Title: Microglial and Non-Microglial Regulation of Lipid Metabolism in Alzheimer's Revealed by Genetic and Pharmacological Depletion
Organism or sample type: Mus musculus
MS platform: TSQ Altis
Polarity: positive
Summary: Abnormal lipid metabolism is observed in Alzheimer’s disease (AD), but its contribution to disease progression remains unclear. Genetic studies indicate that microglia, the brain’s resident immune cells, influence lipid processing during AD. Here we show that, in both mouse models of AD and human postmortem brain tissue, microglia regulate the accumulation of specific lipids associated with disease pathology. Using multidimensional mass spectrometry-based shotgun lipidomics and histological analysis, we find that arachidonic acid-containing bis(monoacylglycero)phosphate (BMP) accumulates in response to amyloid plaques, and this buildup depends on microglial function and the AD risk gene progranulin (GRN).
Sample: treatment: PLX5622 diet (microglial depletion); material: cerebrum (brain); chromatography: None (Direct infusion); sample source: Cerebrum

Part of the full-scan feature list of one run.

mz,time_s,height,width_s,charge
589.9,751,2.0e5,10,-
691.9,751,1.8e5,7,-
671.4,752,2.6e5,26,-
616.3,752,2.4e5,159,-
616.9,752,2.3e5,14,-
677.9,752,2.2e5,32,-
667.0,752,2.2e5,8,-
609.9,752,2.1e5,6,-
570.0,752,1.6e5,6,-
563.4,753,2.8e5,33,-
937.9,753,2.8e5,5,-
973.7,753,2.6e5,27,-
971.2,753,2.5e5,23,-
981.3,753,2.5e5,37,-
996.5,753,2.1e5,8,-
670.8,753,1.8e5,15,-
643.5,754,2.1e5,42,-
662.3,754,2.0e5,18,-
970.7,755,2.8e5,15,-
976.3,755,2.7e5,9,-
930.0,755,2.7e5,17,-
611.2,755,2.4e5,21,-
706.0,755,2.1e5,8,-
523.0,755,1.9e5,20,-
607.9,755,1.8e5,19,-
586.0,755,1.6e5,13,-
660.7,755,1.5e5,12,-
996.9,756,2.7e5,12,-
714.3,756,2.5e5,19,-
890.2,756,2.4e5,6,-
993.3,756,2.4e5,16,-
571.5,756,2.2e5,6,-
634.6,756,2.0e5,22,-
621.6,757,2.6e5,11,-
988.5,757,2.6e5,32,-
563.9,757,2.1e5,5,-
925.5,758,2.6e5,22,-
652.0,758,2.6e5,16,-
520.1,758,1.5e5,8,-
951.3,759,2.7e5,22,-
967.9,759,2.1e5,9,-
568.1,759,2.0e5,13,-
644.2,759,1.8e5,17,-
877.1,760,2.5e5,10,-
908.0,760,2.5e5,11,-
612.4,760,2.1e5,21,-
931.2,761,2.6e5,12,-
903.1,761,2.5e5,11,-
920.3,761,2.4e5,6,-
620.0,761,2.3e5,7,-
672.1,761,2.2e5,22,-
909.8,762,2.6e5,18,-
641.0,762,2.4e5,6,-
665.0,762,1.8e5,14,-
617.4,763,2.8e5,10,-
634.0,763,2.3e5,10,-
929.3,764,2.5e5,13,-
648.8,764,2.5e5,12,-
596.8,764,2.2e5,12,-
561.1,764,2.0e5,15,-
915.3,765,2.6e5,7,-
979.9,765,2.4e5,16,-
970.7,765,2.4e5,8,-
660.1,765,2.3e5,8,-
994.0,765,2.2e5,7,-
643.8,765,1.5e5,8,-
867.2,766,2.7e5,12,-
702.8,766,2.6e5,28,-
918.2,766,2.2e5,8,-
982.0,766,2.0e5,9,-
616.4,766,2.0e5,7,-
888.2,767,2.8e5,4,-
566.1,767,2.8e5,8,-
661.7,767,2.8e5,168,-
558.7,767,2.8e5,19,-
947.2,767,2.6e5,10,-
608.9,767,2.3e5,11,-
638.3,767,2.2e5,34,-
655.3,767,2.0e5,4,-
650.0,767,1.7e5,15,-
562.5,767,1.3e5,13,-
657.9,768,2.1e5,11,-
932.4,769,2.7e5,9,-
953.0,769,2.6e5,13,-
917.2,769,2.5e5,9,-
968.0,769,2.4e5,8,-
561.0,770,2.4e5,8,-
658.9,770,2.4e5,7,-
570.7,770,2.3e5,22,-
610.2,772,2.1e5,20,-
553.8,773,2.2e5,11,-
994.9,773,1.6e5,6,-
716.8,774,2.7e5,5,-
633.0,774,2.7e5,10,-
604.1,774,2.6e5,10,-
925.1,774,2.6e5,5,-
990.2,774,2.5e5,9,-
996.6,774,2.5e5,17,-
